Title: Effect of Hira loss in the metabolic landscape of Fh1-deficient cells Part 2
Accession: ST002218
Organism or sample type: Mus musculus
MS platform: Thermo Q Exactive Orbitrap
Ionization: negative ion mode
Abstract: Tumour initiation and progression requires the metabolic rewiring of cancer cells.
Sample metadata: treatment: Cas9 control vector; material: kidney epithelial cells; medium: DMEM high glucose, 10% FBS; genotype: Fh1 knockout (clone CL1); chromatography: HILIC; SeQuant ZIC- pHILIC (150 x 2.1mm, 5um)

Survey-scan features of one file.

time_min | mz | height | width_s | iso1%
0.12 | 101.061 | 8.1e6 | 13 | -
0.57 | 91.022 | 2.5e6 | 23 | -
0.65 | 101.061 | 7.9e6 | 5 | -
0.65 | 87.045 | 1.4e6 | 42 | -
0.68 | 91.022 | 2.6e6 | 58 | -
0.68 | 93.035 | 1.8e6 | 27 | -
1.16 | 885.552 | 1.8e6 | 9 | 53
1.16 | 883.536 | 1.2e6 | 10 | 51
1.16 | 760.516 | 1.1e6 | 10 | 43
1.19 | 473.283 | 9.0e6 | 10 | 29
1.19 | 747.519 | 1.5e6 | 10 | -
1.21 | 748.528 | 1.4e6 | 15 | 40
1.21 | 722.515 | 1.2e6 | 18 | -
1.21 | 746.515 | 1.1e6 | 16 | -
1.23 | 655.423 | 5.2e6 | 9 | 39
1.23 | 868.573 | 1.1e6 | 16 | 47
1.25 | 818.557 | 6.9e6 | 16 | 51
1.25 | 792.541 | 6.1e6 | 18 | 46
1.25 | 820.572 | 5.1e6 | 18 | 49
1.25 | 846.588 | 3.8e6 | 18 | 49
1.25 | 790.525 | 3.1e6 | 18 | 49
1.25 | 844.573 | 1.6e6 | 18 | 50
1.25 | 816.542 | 1.3e6 | 16 | 48
1.25 | 842.557 | 1.1e6 | 18 | 50
1.27 | 325.185 | 2.0e6 | 13 | 20
1.29 | 283.264 | 1.3e7 | 14 | 18
1.29 | 311.169 | 3.4e6 | 11 | 17
1.29 | 281.249 | 1.9e6 | 14 | 21
1.29 | 297.153 | 1.5e6 | 11 | 19
1.29 | 265.148 | 1.5e6 | 10 | 12
1.29 | 764.512 | 1.2e6 | 15 | 48
1.29 | 763.562 | 1.1e6 | 19 | -
1.29 | 328.232 | 1.1e6 | 14 | -
1.31 | 255.233 | 1.2e7 | 11 | 17
1.33 | 277.181 | 8.8e6 | 9 | 19
1.33 | 388.156 | 5.4e6 | 15 | 27
1.33 | 227.202 | 1.5e6 | 11 | 16
1.33 | 251.096 | 1.3e6 | 8 | 10
1.35 | 293.176 | 1.1e7 | 8 | 18
1.35 | 244.138 | 3.3e6 | 9 | 13
1.35 | 309.171 | 1.2e6 | 9 | 18
1.37 | 395.244 | 6.1e7 | 14 | 24
1.37 | 269.140 | 1.2e6 | 8 | 18
1.37 | 315.291 | 1.0e6 | 15 | 26
1.39 | 393.229 | 2.5e6 | 15 | 23
1.39 | 205.160 | 2.4e6 | 15 | 17
1.39 | 431.221 | 2.0e6 | 16 | 24
1.39 | 253.145 | 1.8e6 | 8 | 15
1.41 | 458.240 | 1.6e6 | 16 | 26
1.41 | 500.279 | 1.3e6 | 14 | 28
1.46 | 339.182 | 3.8e6 | 9 | 18
1.46 | 556.326 | 1.2e6 | 13 | 29
1.46 | 582.342 | 1.1e6 | 15 | 30
1.48 | 165.041 | 1.7e6 | 10 | -
1.54 | 237.125 | 7.0e6 | 6 | 13
1.54 | 188.075 | 1.9e6 | 5 | 8
1.54 | 171.103 | 1.0e6 | 6 | -
1.56 | 129.056 | 1.2e7 | 5 | 7
1.56 | 101.061 | 8.1e6 | 39 | -
1.56 | 202.109 | 6.6e6 | 6 | -
1.56 | 190.054 | 3.7e6 | 5 | 8
1.56 | 160.044 | 3.1e6 | 4 | -
1.56 | 236.093 | 3.0e6 | 4 | 11
1.56 | 220.065 | 2.9e6 | 4 | 9
1.56 | 579.334 | 1.8e6 | 5 | 33
1.56 | 188.093 | 1.8e6 | 6 | 11
1.58 | 183.082 | 1.9e8 | 8 | 10
1.58 | 182.076 | 7.1e6 | 8 | -
1.58 | 139.093 | 4.9e6 | 6 | 8
1.58 | 367.172 | 3.4e6 | 6 | 17
1.58 | 178.051 | 1.2e6 | 8 | -
1.63 | 87.045 | 1.5e6 | 54 | -
1.67 | 402.193 | 3.2e6 | 9 | 21
1.69 | 218.103 | 3.2e7 | 10 | 10
1.71 | 437.215 | 5.3e6 | 8 | 21
1.71 | 281.099 | 1.6e6 | 11 | 8
1.73 | 353.049 | 2.0e6 | 11 | 20
1.77 | 93.035 | 1.9e6 | 58 | -
1.79 | 91.022 | 2.9e6 | 19 | -
1.86 | 169.098 | 1.4e6 | 30 | 9
1.88 | 75.009 | 2.8e6 | 4 | -
1.96 | 87.045 | 1.3e6 | 13 | -
2.00 | 75.009 | 5.7e7 | 6 | 2
2.15 | 75.009 | 7.6e7 | 10 | 0
2.19 | 91.022 | 2.8e6 | 9 | 4
2.21 | 75.009 | 8.0e7 | 14 | -
2.30 | 76.012 | 2.1e6 | 19 | -
2.34 | 75.009 | 6.9e7 | 8 | 2
2.34 | 76.012 | 2.0e6 | 6 | -
2.36 | 93.035 | 2.1e6 | 24 | -
2.38 | 121.030 | 1.1e6 | 25 | -
2.45 | 75.009 | 4.1e7 | 6 | -
2.45 | 166.054 | 6.1e6 | 29 | -
2.51 | 129.056 | 1.4e6 | 11 | 8
2.57 | 166.054 | 9.5e6 | 9 | 5
2.57 | 239.140 | 1.2e6 | 29 | -
2.60 | 237.125 | 1.6e7 | 8 | 14
2.62 | 394.170 | 2.1e6 | 6 | -
2.62 | 599.321 | 2.0e6 | 5 | 35
2.62 | 597.305 | 1.5e6 | 5 | 23
2.62 | 171.066 | 1.4e6 | 5 | -
2.62 | 174.059 | 1.2e6 | 5 | -
2.62 | 404.188 | 1.1e6 | 16 | -
2.64 | 183.082 | 6.0e8 | 5 | 9
2.64 | 353.049 | 4.1e7 | 5 | 20
2.64 | 182.076 | 2.4e7 | 5 | -
2.64 | 139.093 | 1.6e7 | 5 | 7
2.64 | 101.061 | 9.0e6 | 8 | -
2.64 | 121.030 | 6.7e6 | 4 | 9
2.64 | 100.023 | 6.3e6 | 4 | -
2.64 | 134.047 | 6.2e6 | 5 | 6
2.64 | 144.012 | 3.9e6 | 4 | -
2.64 | 115.077 | 3.3e6 | 108 | -
2.64 | 178.051 | 3.2e6 | 5 | 9
2.64 | 87.045 | 2.1e6 | 55 | -
2.64 | 184.080 | 2.1e6 | 4 | -
2.64 | 176.039 | 1.9e6 | 4 | -
2.64 | 146.028 | 1.6e6 | 4 | -
2.64 | 188.093 | 1.3e6 | 8 | -
2.64 | 121.041 | 1.1e6 | 5 | -
2.64 | 117.056 | 1.1e6 | 5 | -
2.66 | 85.030 | 1.3e6 | 33 | -
2.66 | 138.020 | 9.7e5 | 25 | 15
2.70 | 75.009 | 9.8e6 | 5 | -
2.70 | 168.067 | 6.5e6 | 6 | 8
2.70 | 352.157 | 1.8e6 | 5 | 17
2.89 | 93.035 | 1.9e6 | 10 | -
2.91 | 101.061 | 8.3e6 | 25 | 6
2.98 | 87.009 | 5.5e6 | 8 | 3
3.00 | 218.103 | 5.1e7 | 11 | 10
3.00 | 437.215 | 1.4e7 | 10 | 19
3.00 | 93.035 | 1.9e6 | 6 | -
3.00 | 179.035 | 1.3e6 | 10 | 10
3.02 | 89.025 | 3.4e6 | 9 | -
3.02 | 132.013 | 1.4e6 | 9 | 5
3.02 | 281.099 | 1.2e6 | 15 | 10
3.19 | 89.025 | 1.4e7 | 10 | 3
3.19 | 93.035 | 1.8e6 | 18 | -
3.27 | 190.072 | 3.1e6 | 11 | 8
3.29 | 166.018 | 2.1e6 | 10 | 5
3.29 | 134.047 | 1.2e6 | 11 | 5
3.32 | 166.054 | 6.4e6 | 23 | -
3.34 | 89.025 | 2.5e7 | 5 | -
3.34 | 91.022 | 2.5e6 | 14 | -
3.38 | 89.024 | 6.9e7 | 8 | -
3.38 | 93.035 | 1.8e6 | 11 | -
3.40 | 166.054 | 6.4e6 | 5 | -
3.42 | 112.052 | 1.6e6 | 5 | 5
3.44 | 160.062 | 1.3e6 | 15 | 7
3.48 | 128.035 | 1.1e7 | 15 | -
3.48 | 181.051 | 1.6e6 | 15 | 9
3.48 | 112.052 | 1.5e6 | 7 | 6
3.50 | 89.024 | 2.0e8 | 12 | 2
3.59 | 89.025 | 2.0e8 | 14 | 3
3.59 | 187.042 | 7.8e6 | 12 | 6
3.59 | 115.077 | 3.1e6 | 45 | -
3.59 | 186.046 | 2.1e6 | 10 | -
3.59 | 221.012 | 1.1e6 | 5 | -
3.61 | 169.098 | 2.3e6 | 21 | -
3.63 | 170.997 | 1.3e6 | 21 | -
3.65 | 237.125 | 5.0e6 | 21 | 13
3.65 | 129.039 | 1.3e6 | 11 | -
3.65 | 404.189 | 1.3e6 | 18 | 25
3.65 | 217.083 | 1.2e6 | 15 | 9
3.67 | 164.072 | 8.7e7 | 11 | 10
3.67 | 147.045 | 1.8e6 | 10 | 10
3.67 | 351.133 | 1.3e6 | 11 | 19
3.71 | 93.035 | 1.8e6 | 4 | -
3.75 | 135.066 | 1.3e6 | 10 | 6
3.80 | 93.035 | 1.7e6 | 10 | -
3.80 | 87.045 | 1.5e6 | 13 | -
3.82 | 91.040 | 1.3e6 | 14 | 3
3.84 | 166.054 | 6.0e6 | 20 | -
3.88 | 94.981 | 1.0e6 | 63 | -
3.92 | 93.035 | 1.8e6 | 11 | -
3.94 | 130.087 | 5.3e6 | 9 | -
4.01 | 273.077 | 1.1e6 | 14 | 7
4.03 | 146.966 | 2.9e6 | 15 | -
4.13 | 91.022 | 2.7e6 | 34 | -
4.13 | 93.035 | 1.8e6 | 5 | -
4.19 | 131.091 | 4.8e6 | 18 | 3
4.24 | 130.087 | 7.7e7 | 16 | 0
4.28 | 129.039 | 9.1e6 | 21 | 3
4.28 | 339.123 | 1.8e6 | 26 | -
4.30 | 128.035 | 1.6e8 | 21 | 0
4.30 | 217.083 | 7.7e6 | 21 | 11
4.30 | 111.020 | 1.3e6 | 7 | -
4.32 | 176.056 | 1.0e6 | 19 | 10
4.34 | 257.078 | 4.0e6 | 15 | 11
4.34 | 279.060 | 2.4e6 | 23 | -
4.36 | 166.054 | 5.2e6 | 19 | -
4.36 | 111.020 | 1.6e6 | 11 | -
4.36 | 128.040 | 1.3e6 | 19 | -
4.36 | 130.039 | 1.1e6 | 21 | -
4.38 | 101.061 | 8.6e6 | 72 | -
4.38 | 91.022 | 2.7e6 | 49 | -
4.38 | 155.010 | 1.7e6 | 18 | 20
4.59 | 208.029 | 1.3e6 | 23 | -
4.66 | 146.046 | 1.5e7 | 26 | 5
4.66 | 187.072 | 1.9e6 | 24 | 7
4.66 | 115.004 | 1.7e6 | 14 | -
4.66 | 94.981 | 1.2e6 | 32 | -
4.70 | 115.077 | 3.0e6 | 161 | -
4.78 | 148.044 | 1.6e7 | 6 | -
4.87 | 93.035 | 1.8e6 | 6 | -
4.91 | 319.077 | 1.2e6 | 15 | 11
4.93 | 148.044 | 3.2e7 | 15 | 0
4.93 | 149.047 | 1.7e6 | 18 | 9
4.93 | 192.034 | 1.7e6 | 23 | -
4.95 | 169.098 | 2.5e6 | 40 | 9
4.95 | 93.035 | 1.8e6 | 10 | -
4.95 | 404.189 | 1.1e6 | 38 | 29
4.95 | 203.067 | 1.1e6 | 25 | -
4.95 | 94.981 | 1.1e6 | 13 | -
5.14 | 170.997 | 1.2e6 | 48 | -
5.20 | 101.061 | 8.0e6 | 23 | -
5.20 | 94.981 | 1.0e6 | 16 | -
5.26 | 203.083 | 1.8e7 | 19 | 12
5.26 | 414.171 | 2.2e6 | 19 | 21
5.26 | 429.155 | 1.1e6 | 16 | 26
5.31 | 93.035 | 1.8e6 | 6 | -
5.41 | 87.045 | 1.3e6 | 6 | -
5.41 | 94.981 | 1.0e6 | 5 | -
5.47 | 157.025 | 1.2e6 | 28 | 6
5.50 | 101.061 | 8.0e6 | 14 | -
5.58 | 93.035 | 1.8e6 | 11 | -
5.60 | 151.026 | 2.7e6 | 22 | 6
5.69 | 87.045 | 1.4e6 | 25 | -
5.69 | 94.981 | 1.2e6 | 17 | -
5.73 | 91.022 | 2.7e6 | 35 | -
5.81 | 243.062 | 1.1e6 | 19 | 12
5.92 | 94.981 | 1.4e6 | 5 | -
5.98 | 166.054 | 6.9e6 | 160 | -
5.98 | 87.045 | 1.5e6 | 15 | -
6.02 | 237.125 | 4.7e6 | 54 | -
6.02 | 93.035 | 1.8e6 | 25 | -
6.04 | 116.072 | 3.0e7 | 23 | 6
6.07 | 101.061 | 8.2e6 | 47 | 6
6.09 | 124.122 | 7.4e6 | 23 | -
6.21 | 93.035 | 1.8e6 | 11 | -
6.21 | 87.045 | 1.4e6 | 10 | -
6.27 | 91.022 | 2.6e6 | 6 | -
6.34 | 94.981 | 1.1e6 | 16 | -
6.36 | 87.045 | 1.4e6 | 9 | -
6.38 | 101.061 | 8.1e6 | 15 | -
6.40 | 151.061 | 3.5e6 | 19 | 6
6.40 | 91.022 | 2.5e6 | 6 | -
6.57 | 114.056 | 5.2e6 | 21 | 6
6.57 | 91.022 | 2.6e6 | 14 | -
6.63 | 80.917 | 1.3e6 | 16 | -
6.63 | 78.919 | 1.2e6 | 30 | -
6.67 | 93.035 | 1.8e6 | 29 | -
6.67 | 87.045 | 1.4e6 | 16 | -
6.72 | 91.022 | 2.6e6 | 5 | -
6.76 | 135.030 | 3.6e6 | 83 | 5
6.76 | 93.035 | 1.8e6 | 19 | -
6.76 | 87.045 | 1.4e6 | 30 | -
6.82 | 129.092 | 1.3e6 | 98 | -
6.84 | 91.022 | 2.8e6 | 13 | -
6.86 | 101.061 | 8.3e6 | 81 | -
6.93 | 94.981 | 1.1e6 | 72 | -
7.03 | 91.022 | 2.5e6 | 20 | -
7.07 | 93.035 | 1.7e6 | 6 | -
7.07 | 134.895 | 1.6e6 | 11 | -
7.10 | 96.970 | 4.3e6 | 9 | -
7.14 | 258.982 | 1.4e6 | 19 | 8
7.22 | 96.970 | 6.9e6 | 8 | -
7.28 | 93.035 | 1.5e6 | 21 | -
7.37 | 367.106 | 2.9e6 | 19 | 13
7.39 | 89.025 | 2.2e6 | 10 | -
7.39 | 212.024 | 1.0e6 | 28 | -
7.39 | 217.036 | 9.9e5 | 24 | -
7.41 | 96.970 | 1.0e7 | 11 | -
7.43 | 179.056 | 3.8e6 | 25 | -
7.45 | 215.033 | 1.1e8 | 25 | 7
7.47 | 89.025 | 2.2e6 | 19 | -
7.49 | 170.997 | 1.0e6 | 49 | -
7.53 | 238.025 | 1.4e6 | 25 | 10
7.56 | 96.970 | 1.4e7 | 9 | -
7.56 | 383.123 | 1.1e6 | 20 | 22
7.58 | 246.057 | 8.6e6 | 46 | -
7.58 | 248.054 | 3.1e6 | 46 | -
7.60 | 180.067 | 2.4e7 | 26 | 10
7.66 | 216.043 | 5.1e6 | 21 | -
7.70 | 169.098 | 2.8e6 | 31 | -
7.70 | 218.040 | 1.8e6 | 23 | -
7.70 | 94.925 | 1.2e6 | 5 | -
7.74 | 92.928 | 1.7e6 | 26 | -
7.76 | 196.065 | 1.1e6 | 48 | 6
7.81 | 98.967 | 6.3e6 | 34 | -
7.87 | 157.037 | 5.7e6 | 15 | 5
7.95 | 96.970 | 1.8e7 | 15 | -
8.06 | 115.077 | 1.4e6 | 11 | -
8.12 | 96.970 | 1.9e7 | 14 | 1
8.35 | 96.970 | 2.1e7 | 15 | -
8.35 | 128.035 | 1.2e7 | 40 | 5
8.35 | 98.967 | 7.7e6 | 35 | -
8.35 | 117.019 | 4.5e6 | 31 | 4
8.35 | 89.024 | 2.3e6 | 39 | -
8.35 | 162.041 | 1.4e6 | 8 | 5
8.37 | 92.928 | 1.4e6 | 25 | -
8.39 | 217.048 | 8.3e7 | 24 | 6
8.39 | 173.093 | 1.2e6 | 18 | -
8.41 | 181.072 | 1.1e7 | 26 | 7
8.41 | 93.035 | 1.5e6 | 5 | -
8.41 | 87.045 | 1.2e6 | 8 | -
8.46 | 135.030 | 2.4e6 | 8 | 4
8.46 | 371.137 | 1.7e6 | 11 | 13
8.48 | 134.895 | 1.5e6 | 19 | -
8.50 | 89.025 | 2.2e6 | 13 | -
8.52 | 94.981 | 1.0e6 | 18 | -
8.54 | 101.061 | 7.6e6 | 5 | 6
8.54 | 91.022 | 2.6e6 | 14 | -
8.54 | 87.045 | 1.4e6 | 30 | -
8.56 | 167.021 | 1.7e6 | 11 | 6
8.58 | 101.061 | 7.9e6 | 16 | -
8.58 | 93.035 | 1.8e6 | 20 | -
8.64 | 165.041 | 1.1e6 | 35 | 5
8.75 | 166.054 | 7.1e6 | 48 | 6
8.75 | 115.077 | 2.9e6 | 49 | -
8.90 | 245.043 | 1.0e7 | 11 | 7
8.90 | 93.035 | 1.7e6 | 8 | -
8.94 | 96.970 | 2.0e6 | 11 | -
8.98 | 93.035 | 1.7e6 | 9 | -
9.02 | 91.022 | 2.7e6 | 31 | -
9.04 | 179.056 | 5.1e6 | 41 | 7
9.04 | 89.025 | 3.7e6 | 25 | -
9.04 | 359.120 | 2.5e6 | 16 | 14
9.06 | 349.162 | 2.1e6 | 36 | 18
9.06 | 101.024 | 1.3e6 | 18 | -
9.06 | 119.035 | 1.1e6 | 25 | -
9.08 | 191.067 | 1.1e6 | 15 | 8
9.13 | 119.054 | 1.2e6 | 5 | -
9.17 | 96.970 | 1.6e6 | 5 | -
9.17 | 131.046 | 1.1e6 | 5 | -
9.21 | 115.077 | 2.9e6 | 15 | -
9.21 | 91.022 | 2.8e6 | 6 | -
9.21 | 101.024 | 1.3e6 | 6 | 9
9.23 | 101.061 | 8.2e6 | 36 | -
9.23 | 305.045 | 1.7e6 | 47 | 10
9.23 | 211.084 | 9.8e5 | 16 | 12
9.25 | 259.091 | 3.2e6 | 15 | 12
9.25 | 329.139 | 2.2e6 | 15 | -
9.25 | 242.052 | 1.7e6 | 32 | 8
9.27 | 118.051 | 9.1e7 | 15 | 4
9.27 | 298.115 | 8.9e7 | 16 | 11
9.27 | 195.051 | 5.2e7 | 15 | 6
9.27 | 383.101 | 1.1e6 | 21 | 17
9.29 | 215.033 | 3.0e7 | 40 | 7
9.29 | 131.046 | 1.9e6 | 7 | -
9.29 | 96.970 | 1.7e6 | 14 | -
9.29 | 93.035 | 1.5e6 | 7 | -
9.29 | 306.100 | 1.1e6 | 15 | 13
9.31 | 311.110 | 1.6e6 | 16 | 13
9.33 | 91.022 | 2.7e6 | 12 | -
9.37 | 417.189 | 1.3e6 | 41 | 23
9.39 | 367.106 | 5.0e6 | 34 | 14
9.39 | 89.025 | 4.1e6 | 24 | -
9.39 | 96.970 | 2.0e6 | 4 | -
9.39 | 277.033 | 1.5e6 | 30 | -
9.39 | 101.024 | 1.4e6 | 11 | -
9.39 | 87.045 | 1.4e6 | 35 | -
9.42 | 347.103 | 3.2e6 | 12 | 15
9.42 | 366.109 | 1.3e6 | 35 | -
9.44 | 166.054 | 5.6e6 | 16 | -
9.44 | 113.025 | 2.0e6 | 29 | 7
9.44 | 170.997 | 1.8e6 | 56 | 4
9.44 | 71.014 | 1.1e6 | 16 | -
9.46 | 308.099 | 2.9e6 | 11 | 13
9.46 | 115.077 | 2.9e6 | 6 | -
9.46 | 96.970 | 1.7e6 | 16 | -
9.46 | 161.046 | 1.3e6 | 55 | -
9.46 | 119.035 | 1.2e6 | 26 | 6
9.48 | 335.096 | 1.7e6 | 14 | 14
9.50 | 271.004 | 1.4e6 | 7 | -
9.50 | 436.113 | 1.2e6 | 10 | 12
9.50 | 130.051 | 1.2e6 | 5 | -
9.52 | 304.071 | 1.1e7 | 19 | -
9.52 | 91.022 | 2.9e6 | 38 | -
9.54 | 93.035 | 1.8e6 | 34 | -
9.54 | 124.002 | 1.0e6 | 7 | -
9.58 | 130.051 | 2.0e6 | 10 | 7
9.60 | 249.022 | 9.9e6 | 11 | 4
9.60 | 88.040 | 5.1e6 | 5 | -
9.60 | 130.062 | 1.3e6 | 5 | -
9.60 | 499.052 | 1.2e6 | 11 | 12
9.60 | 280.104 | 1.1e6 | 7 | -
9.62 | 124.007 | 2.0e8 | 16 | 0
9.64 | 125.011 | 4.7e6 | 15 | -
9.64 | 125.007 | 1.7e6 | 15 | -
9.66 | 165.019 | 2.4e6 | 17 | 8
9.68 | 89.025 | 3.0e6 | 21 | -
9.71 | 381.111 | 6.5e6 | 12 | 12
9.73 | 88.040 | 2.2e7 | 6 | -
9.73 | 101.061 | 8.0e6 | 38 | -
9.73 | 130.062 | 5.7e6 | 11 | 5
9.73 | 121.030 | 1.7e6 | 230 | -
9.73 | 279.077 | 1.1e6 | 12 | 12
9.75 | 94.981 | 1.6e6 | 98 | -
9.77 | 318.096 | 3.6e7 | 14 | 10
